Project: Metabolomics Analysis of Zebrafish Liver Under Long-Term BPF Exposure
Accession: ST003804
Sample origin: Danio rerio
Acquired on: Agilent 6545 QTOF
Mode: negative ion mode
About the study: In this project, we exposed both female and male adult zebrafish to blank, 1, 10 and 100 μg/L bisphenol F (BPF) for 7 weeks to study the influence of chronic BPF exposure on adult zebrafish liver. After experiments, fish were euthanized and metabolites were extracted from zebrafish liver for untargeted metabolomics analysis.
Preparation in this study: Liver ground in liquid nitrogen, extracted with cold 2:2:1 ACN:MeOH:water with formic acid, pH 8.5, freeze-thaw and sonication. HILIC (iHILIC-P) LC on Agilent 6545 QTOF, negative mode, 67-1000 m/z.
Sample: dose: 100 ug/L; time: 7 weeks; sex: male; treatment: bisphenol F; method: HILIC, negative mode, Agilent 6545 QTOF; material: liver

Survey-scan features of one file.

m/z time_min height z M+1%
362.2 0.92 9.3e2 - -
719.5 0.92 7.8e2 - -
434.2 0.92 7.2e2 - -
383.4 0.92 5.8e2 - -
370.0 0.92 5.0e2 - -
381.3 0.92 4.7e2 - -
388.2 0.92 4.4e2 - -
327.2 0.94 1.3e5 1 12
283.3 0.94 5.5e4 1 15
605.4 0.94 1.1e4 1 30
309.2 0.94 2.3e3 - -
229.1 0.94 2.0e3 - -
253.2 0.94 1.8e3 1 25
337.3 0.94 8.9e2 - -
331.3 0.94 7.6e2 - -
862.6 0.94 6.2e2 - -
311.3 0.94 5.9e2 - -
848.6 0.94 5.6e2 - -
271.2 0.94 4.6e2 - -
591.4 0.94 3.9e2 - -
386.2 0.94 3.7e2 - -
255.2 0.96 1.3e5 1 11
883.5 0.96 5.5e4 1 36
249.0 0.96 5.2e4 - -
279.2 0.96 4.3e4 1 14
281.3 0.96 4.2e4 1 14
885.6 0.96 3.9e4 1 34
834.5 0.96 3.5e4 1 40
301.2 0.96 1.6e4 1 16
806.5 0.96 1.4e4 1 41
881.5 0.96 1.3e4 1 41
303.2 0.96 5.3e3 1 19
857.5 0.96 3.7e3 1 51
909.6 0.96 2.8e3 1 46
911.6 0.96 2.0e3 - -
907.5 0.96 1.7e3 1 52
832.5 0.96 1.6e3 1 55
860.5 0.96 1.1e3 1 56
820.5 0.96 9.7e2 - -
307.3 0.96 8.1e2 - -
810.5 0.96 7.7e2 - -
869.5 0.96 7.7e2 - -
879.5 0.96 7.2e2 - -
871.5 0.96 6.1e2 - -
905.5 0.96 6.0e2 - -
897.6 0.96 5.0e2 - -
355.3 0.96 4.4e2 - -
899.6 0.96 4.0e2 - -
927.5 0.96 3.9e2 - -
855.5 0.97 3.0e3 1 43
253.2 0.97 2.9e3 1 15
277.2 0.97 2.0e3 - -
269.3 0.97 1.0e3 - -
241.2 0.97 7.5e2 - -
555.3 0.97 6.2e2 - -
621.4 0.97 5.1e2 - -
275.2 0.97 4.6e2 - -
527.3 0.97 3.7e2 - -
293.2 0.99 7.8e4 1 11
654.3 0.99 9.8e3 1 23
355.1 0.99 3.4e3 1 21
227.2 0.99 2.3e3 - -
626.3 0.99 1.7e3 - -
513.3 0.99 1.6e3 1 35
269.1 0.99 8.9e2 - -
221.2 0.99 6.1e2 - -
299.3 0.99 5.3e2 - -
529.3 0.99 4.8e2 - -
434.3 0.99 4.3e2 - -
515.3 1.01 8.2e4 1 21
429.4 1.01 2.0e4 1 26
312.3 1.01 2.4e3 - -
501.3 1.01 1.1e3 - -
328.3 1.01 1.1e3 - -
236.1 1.01 9.3e2 - -
310.2 1.01 6.3e2 - -
267.2 1.01 6.1e2 - -
125.9 1.01 4.7e2 - -
740.4 1.01 3.7e2 - -
790.5 1.02 1.7e4 1 36
788.5 1.02 6.5e3 1 35
697.3 1.02 4.7e3 1 30
786.5 1.02 3.0e3 1 40
746.5 1.02 2.1e3 1 49
283.2 1.02 1.3e3 - -
199.2 1.02 1.0e3 - -
776.5 1.02 9.2e2 1 45
536.5 1.02 7.8e2 - -
445.4 1.02 5.6e2 - -
772.5 1.02 4.5e2 - -
774.5 1.02 3.6e2 - -
762.5 1.04 3.4e4 1 33
736.5 1.04 3.0e3 1 42
816.5 1.04 1.5e3 - -
336.3 1.04 1.3e3 - -
738.5 1.04 1.0e3 1 39
545.3 1.04 1.0e3 1 33
822.5 1.04 7.9e2 - -
205.2 1.04 4.6e2 - -
760.5 1.04 4.4e2 - -
878.6 1.05 1.2e3 - -
239.1 1.05 1.1e3 - -
248.1 1.05 6.4e2 - -
101.1 1.05 4.1e2 - -
245.0 1.05 4.0e2 - -
918.6 1.05 3.7e2 - -
866.6 1.07 1.6e5 1 41
892.6 1.07 1.7e4 1 41
157.1 1.07 1.2e4 1 8
850.6 1.07 9.5e3 1 44
894.6 1.07 9.2e3 1 37
890.6 1.07 7.4e3 1 44
852.6 1.07 4.7e3 1 38
938.5 1.07 2.8e3 1 65
880.6 1.07 2.1e3 1 50
912.5 1.07 1.7e3 1 57
920.6 1.07 1.3e3 1 51
876.6 1.07 1.2e3 1 50
960.6 1.07 8.4e2 1 55
874.6 1.07 6.0e2 1 65
888.5 1.07 5.9e2 - -
932.6 1.07 3.9e2 - -
934.6 1.07 3.8e2 - -
872.6 1.07 3.8e2 - -
820.6 1.09 3.3e4 1 34
818.6 1.09 1.8e4 1 35
840.5 1.09 1.7e4 1 36
842.5 1.09 6.0e3 1 34
171.1 1.09 4.8e3 1 10
844.6 1.09 4.5e3 1 42
846.6 1.09 3.4e3 1 38
864.5 1.09 2.8e3 1 49
804.6 1.09 2.6e3 1 39
824.5 1.09 1.5e3 1 45
848.6 1.09 1.4e3 1 45
183.0 1.09 8.4e2 - -
826.6 1.09 8.3e2 1 41
794.5 1.09 7.0e2 - -
817.5 1.09 6.9e2 - -
828.6 1.09 6.2e2 - -
834.6 1.09 5.2e2 - -
830.6 1.09 4.0e2 - -
143.1 1.10 2.3e3 - -
802.6 1.10 1.3e3 1 47
531.3 1.12 6.1e5 1 26
529.3 1.12 4.7e3 1 27
165.0 1.12 1.6e3 - -
155.1 1.12 5.7e2 - -
113.0 1.14 2.1e4 - -
498.3 1.14 6.0e3 1 24
114.9 1.14 1.6e3 - -
279.0 1.15 3.5e3 - -
69.0 1.15 3.0e3 - -
309.0 1.15 1.5e3 - -
381.2 1.15 3.6e2 - -
185.0 1.17 1.3e3 - -
129.1 1.19 9.2e2 - -
123.9 1.19 6.3e2 - -
262.1 1.19 4.1e2 - -
182.0 1.19 3.9e2 - -
763.6 1.20 4.0e3 1 40
129.1 1.20 1.6e3 - -
115.1 1.20 5.1e2 - -
643.3 1.20 5.1e2 - -
619.3 1.22 2.4e3 1 30
599.3 1.22 1.5e3 1 37
237.1 1.22 1.1e3 - -
199.1 1.22 6.8e2 - -
617.3 1.24 1.6e3 1 30
506.3 1.24 1.3e3 - -
597.3 1.24 6.0e2 - -
612.4 1.24 4.6e2 - -
480.3 1.25 1.8e4 1 17
628.3 1.25 8.7e3 1 26
524.3 1.25 5.1e3 1 27
547.3 1.25 4.3e3 1 31
610.4 1.25 1.1e3 - -
496.3 1.25 7.8e2 - -
352.3 1.25 5.9e2 - -
612.3 1.25 5.7e2 - -
500.3 1.25 4.9e2 - -
297.2 1.25 4.0e2 - -
232.1 1.25 4.0e2 - -
452.3 1.27 1.1e4 1 20
582.3 1.27 1.1e4 1 25
584.4 1.27 8.0e3 1 23
242.0 1.27 7.6e3 1 12
580.3 1.27 5.2e3 1 21
540.3 1.27 4.8e3 - -
115.1 1.27 3.1e3 - -
478.3 1.27 2.8e3 - -
134.0 1.27 2.1e3 - -
570.3 1.27 1.5e3 - -
602.3 1.27 1.4e3 - -
213.1 1.27 1.2e3 - -
476.3 1.27 9.1e2 - -
238.1 1.27 3.7e2 - -
556.3 1.29 7.8e4 1 19
514.3 1.29 4.7e4 1 20
91.0 1.29 1.6e4 1 6
103.0 1.29 7.1e3 - -
101.0 1.29 1.8e3 - -
75.0 1.29 8.1e2 - -
87.0 1.29 7.7e2 - -
89.0 1.32 6.2e2 - -
140.1 1.32 4.6e2 - -
84.0 1.34 1.6e3 - -
215.1 1.34 5.0e2 - -
184.1 1.34 4.5e2 - -
295.0 1.35 1.7e3 1 26
169.1 1.35 1.0e3 - -
214.0 1.35 6.5e2 - -
705.3 1.37 1.6e3 1 42
208.9 1.40 5.8e2 - -
154.9 1.40 3.9e2 - -
560.9 1.40 3.7e2 - -
173.0 1.44 2.2e3 - -
272.9 1.52 3.8e2 - -
242.0 1.55 3.4e3 1 12
91.0 1.57 7.8e3 1 6
134.0 1.57 8.0e2 - -
75.0 1.57 4.1e2 - -
157.1 1.59 5.1e2 - -
143.1 1.64 5.1e2 - -
337.9 1.65 3.2e3 - -
339.9 1.65 1.4e3 - -
136.0 1.65 6.2e2 - -
293.2 1.67 8.0e2 - -
250.0 1.68 1.6e3 - -
325.2 1.70 1.3e3 1 26
820.6 1.70 1.1e3 1 47
840.5 1.70 4.8e2 - -
238.1 1.70 4.5e2 - -
892.6 1.70 3.9e2 - -
866.5 1.72 2.3e3 1 48
101.0 1.72 9.0e2 - -
213.1 1.72 8.1e2 - -
762.5 1.72 7.6e2 - -
531.3 1.73 5.5e3 1 26
297.2 1.73 9.2e2 - -
168.0 1.73 4.4e2 - -
117.9 1.73 3.9e2 - -
834.5 1.73 3.7e2 - -
136.0 1.75 6.7e2 - -
256.2 1.75 6.4e2 - -
228.0 1.75 5.8e2 - -
818.5 1.75 5.8e2 - -
203.9 1.75 3.8e2 - -
114.9 1.77 4.7e3 - -
101.0 1.77 9.9e2 - -
790.5 1.77 7.0e2 1 51
249.0 1.78 1.4e5 - -
166.1 1.78 9.1e3 1 7
116.9 1.78 3.5e3 - -
113.0 1.78 2.3e3 - -
311.2 1.78 1.7e3 1 23
199.0 1.78 8.2e2 - -
258.9 1.78 7.7e2 - -
339.2 1.78 7.5e2 - -
115.1 1.78 6.1e2 - -
763.6 1.78 5.2e2 1 49
239.1 1.78 4.9e2 - -
763.5 1.78 3.8e2 1 68
237.1 1.80 2.0e3 - -
183.0 1.80 1.5e3 - -
333.1 1.80 7.8e2 - -
227.1 1.80 4.5e2 - -
150.0 1.80 4.5e2 - -
628.3 1.82 1.2e3 - -
97.0 1.82 8.0e2 - -
242.2 1.82 7.3e2 - -
238.1 1.82 5.8e2 - -
514.3 1.83 1.6e5 1 20
556.3 1.83 3.1e4 1 20
547.3 1.83 2.0e4 1 22
480.3 1.83 1.5e4 - -
452.3 1.83 1.2e4 - -
619.3 1.83 6.1e3 - -
524.3 1.83 5.7e3 - -
599.3 1.83 4.3e3 - -
617.3 1.83 3.7e3 - -
540.3 1.83 2.7e3 - -
582.3 1.83 2.5e3 - -
129.0 1.83 1.7e3 - -
584.4 1.83 1.6e3 - -
545.3 1.83 9.3e2 - -
99.0 1.83 5.1e2 - -
121.0 1.85 3.9e3 - -
316.3 1.85 3.8e3 - -
144.0 1.85 3.6e3 - -
117.1 1.85 1.9e3 - -
101.1 1.85 1.4e3 - -
496.3 1.85 1.1e3 - -
215.0 1.85 6.8e2 - -
81.0 1.85 4.2e2 - -
91.0 1.87 1.3e4 - -
134.0 1.87 1.8e3 - -
157.1 1.87 6.7e2 - -
165.0 1.87 6.5e2 - -
465.3 1.87 6.5e2 - -
134.0 1.88 1.1e3 - -
280.1 1.88 8.1e2 - -
75.0 1.88 7.6e2 - -
89.0 1.90 4.9e2 - -
232.1 1.92 4.3e2 - -
143.0 1.92 3.6e2 - -
145.0 1.93 4.8e3 1 10
234.1 1.93 1.9e3 - -
231.6 1.93 1.5e3 - -
127.0 1.93 7.1e2 - -
87.0 1.97 9.0e2 - -
115.1 1.98 6.2e2 - -
111.0 2.03 1.4e3 - -
83.0 2.07 1.1e3 - -
498.3 2.07 8.6e2 1 28
194.9 2.08 1.7e3 1 18
77.0 2.08 7.3e2 - -
272.9 2.08 5.0e2 - -
96.0 2.10 7.3e2 - -
336.9 2.10 5.2e2 - -
210.0 2.13 5.9e2 - -
85.0 2.15 5.5e2 - -
157.1 2.15 5.1e2 - -
103.0 2.17 1.4e3 - -
185.0 2.18 6.0e2 - -
208.9 2.18 5.4e2 - -
111.0 2.23 1.3e3 - -
92.0 2.25 6.7e2 - -
173.0 2.27 1.8e3 - -
154.9 2.27 3.9e2 - -
157.1 2.30 5.8e2 - -
87.0 2.35 6.0e2 - -
195.0 2.36 1.5e3 - -
579.1 2.36 5.6e2 - -
405.1 2.41 3.7e3 1 20
357.1 2.41 3.0e3 - -
157.1 2.43 5.4e2 - -
236.0 2.45 7.5e2 - -
143.1 2.45 5.5e2 - -
358.1 2.46 5.8e2 - -
115.1 2.50 5.9e2 - -
178.0 2.51 6.6e2 - -
104.0 2.55 2.1e3 - -
129.0 2.63 4.8e2 - -
221.0 2.66 2.0e3 - -
117.0 2.66 1.4e3 - -
149.0 2.66 4.1e2 - -
263.0 2.70 1.2e3 - -
343.1 2.70 5.2e2 - -
340.0 2.70 4.0e2 - -
284.3 2.70 3.6e2 - -
395.0 2.71 4.3e2 - -
166.0 2.73 4.8e3 1 6
143.1 2.73 4.8e2 - -
143.1 2.80 5.5e2 - -
134.0 2.81 2.4e3 - -
266.1 2.83 4.9e2 - -
89.0 2.88 2.2e3 - -
196.0 2.93 2.0e3 - -
210.0 2.93 1.7e3 - -
103.0 2.93 5.0e2 - -
91.0 2.95 7.7e2 - -
143.1 2.99 5.2e2 - -
297.2 2.99 4.3e2 - -
89.0 3.03 6.0e3 - -
218.1 3.03 3.4e3 1 12
305.0 3.06 4.6e2 - -
392.1 3.06 4.3e2 - -
375.1 3.11 1.1e4 1 17
586.2 3.14 6.7e2 - -
143.1 3.14 5.5e2 - -
73.0 3.14 4.5e2 - -
549.1 3.16 1.2e3 - -
619.2 3.16 7.6e2 - -
243.1 3.16 4.2e2 - -
111.0 3.18 1.6e3 - -
550.1 3.21 3.9e2 - -
177.0 3.23 8.7e2 - -
87.0 3.23 5.3e2 - -
256.2 3.23 3.6e2 - -
145.0 3.24 8.6e2 - -
166.1 3.26 2.8e3 - -
127.0 3.26 3.8e2 - -
160.1 3.28 7.4e2 - -
143.1 3.31 5.1e2 - -
157.1 3.34 5.7e2 - -
135.0 3.36 5.9e2 - -
93.0 3.39 4.5e2 - -
143.1 3.44 5.0e2 - -
89.0 3.49 8.9e2 - -
152.0 3.51 2.9e4 - -
326.0 3.53 1.2e3 - -
153.0 3.56 1.0e3 - -
115.1 3.58 6.5e2 - -
123.9 3.58 3.7e2 - -
154.0 3.59 1.2e3 - -
87.0 3.59 4.2e2 - -
80.0 3.61 3.7e2 - -
143.1 3.76 4.1e2 - -
157.1 3.79 3.6e2 - -
